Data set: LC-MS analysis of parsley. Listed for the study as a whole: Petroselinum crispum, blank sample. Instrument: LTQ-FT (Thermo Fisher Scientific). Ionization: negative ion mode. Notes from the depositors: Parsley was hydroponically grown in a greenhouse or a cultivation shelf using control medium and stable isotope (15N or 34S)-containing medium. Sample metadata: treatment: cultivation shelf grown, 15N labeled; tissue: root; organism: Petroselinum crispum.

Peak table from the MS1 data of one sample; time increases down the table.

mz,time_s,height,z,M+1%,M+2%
518.466,608,2.1e4,-,-,-
543.913,608,2.1e4,-,-,-
1122.373,608,2.0e4,-,-,-
610.568,608,2.0e4,-,-,-
1125.890,608,1.9e4,-,-,-
738.370,608,1.9e4,1,61,-
1073.324,608,1.8e4,-,-,-
643.895,608,1.8e4,2,121,-
829.365,608,1.7e4,-,-,-
895.843,608,1.6e4,2,58,-
681.379,608,1.6e4,1,66,-
1059.327,608,1.6e4,-,-,-
845.089,608,1.5e4,-,-,-
559.451,608,1.5e4,-,-,-
883.522,608,1.4e4,-,-,-
890.353,608,1.3e4,-,-,-
806.535,608,1.3e4,-,-,-
1217.800,608,1.3e4,1,81,-
841.132,608,1.3e4,-,-,-
1111.816,608,1.3e4,-,-,-
781.362,608,1.2e4,-,-,-
426.920,608,1.2e4,-,-,-
562.905,608,1.2e4,-,-,-
680.879,608,1.1e4,-,-,-
700.886,609,4.7e4,-,-,-
830.365,609,4.5e4,-,-,-
843.105,609,4.4e4,-,-,-
902.852,609,4.4e4,-,-,-
562.957,609,3.7e4,-,-,-
959.343,609,2.9e4,3,94,-
832.363,609,2.8e4,1,38,-
677.030,609,2.7e4,-,-,-
618.895,609,2.6e4,-,-,-
903.352,609,2.3e4,-,-,-
481.136,609,2.3e4,-,-,-
789.370,609,2.2e4,2,127,-
673.225,609,2.2e4,-,-,-
675.757,609,2.2e4,-,-,-
1003.335,609,2.0e4,2,77,-
847.081,609,1.9e4,-,-,-
929.848,609,1.9e4,-,-,-
158.979,609,1.8e4,-,-,-
483.727,609,1.7e4,-,-,-
846.083,609,1.7e4,-,-,-
674.489,609,1.5e4,-,-,-
479.851,609,1.5e4,-,-,-
790.868,609,1.4e4,-,-,-
404.915,609,1.4e4,-,-,-
798.204,609,1.4e4,-,-,-
603.901,609,1.4e4,-,-,-
671.966,609,1.4e4,-,-,-
852.851,609,1.4e4,-,-,-
956.843,609,1.4e4,-,-,-
303.912,609,1.4e4,-,-,-
480.493,609,1.4e4,-,-,-
476.920,609,1.3e4,-,-,-
519.591,609,1.3e4,2,78,-
631.879,609,1.3e4,-,-,-
560.760,609,1.3e4,-,-,-
815.867,611,4.7e4,-,-,-
402.917,611,3.9e4,-,-,-
962.254,611,3.8e4,-,-,-
614.747,611,3.5e4,-,-,-
787.372,611,3.4e4,-,-,-
562.076,611,3.4e4,-,-,-
545.412,611,3.2e4,2,67,-
967.436,611,3.1e4,-,-,-
561.198,611,2.8e4,-,-,-
602.883,611,2.7e4,1,57,47
658.893,611,2.7e4,-,-,-
744.859,611,2.3e4,1,50,49
518.840,611,1.9e4,-,-,-
630.878,611,1.8e4,-,-,-
483.077,611,1.8e4,-,-,-
839.167,611,1.7e4,-,-,-
912.184,611,1.7e4,-,-,-
532.875,611,1.6e4,-,-,-
615.800,611,1.5e4,-,-,-
482.104,611,1.5e4,-,-,-
802.851,611,1.5e4,-,-,-
613.697,611,1.5e4,-,-,-
909.841,611,1.4e4,-,-,-
688.866,611,1.3e4,-,-,-
518.092,611,1.3e4,-,-,-
614.180,611,1.3e4,-,-,-
795.360,611,1.1e4,2,81,-
840.148,611,1.1e4,-,-,-
531.873,613,2.4e4,-,-,-
417.893,613,2.0e4,-,-,-
874.190,613,1.6e4,-,-,-
542.897,613,1.3e4,-,-,-
616.908,614,1.3e4,-,-,-
314.864,630,3.2e4,-,-,-
538.962,633,1.3e4,-,-,-
440.994,633,1.3e4,-,-,-
330.851,635,3.0e4,-,-,-
428.818,635,1.8e4,-,-,-
450.787,635,1.4e4,-,-,-
478.950,635,1.1e4,-,-,-
488.756,637,5.5e4,-,-,-
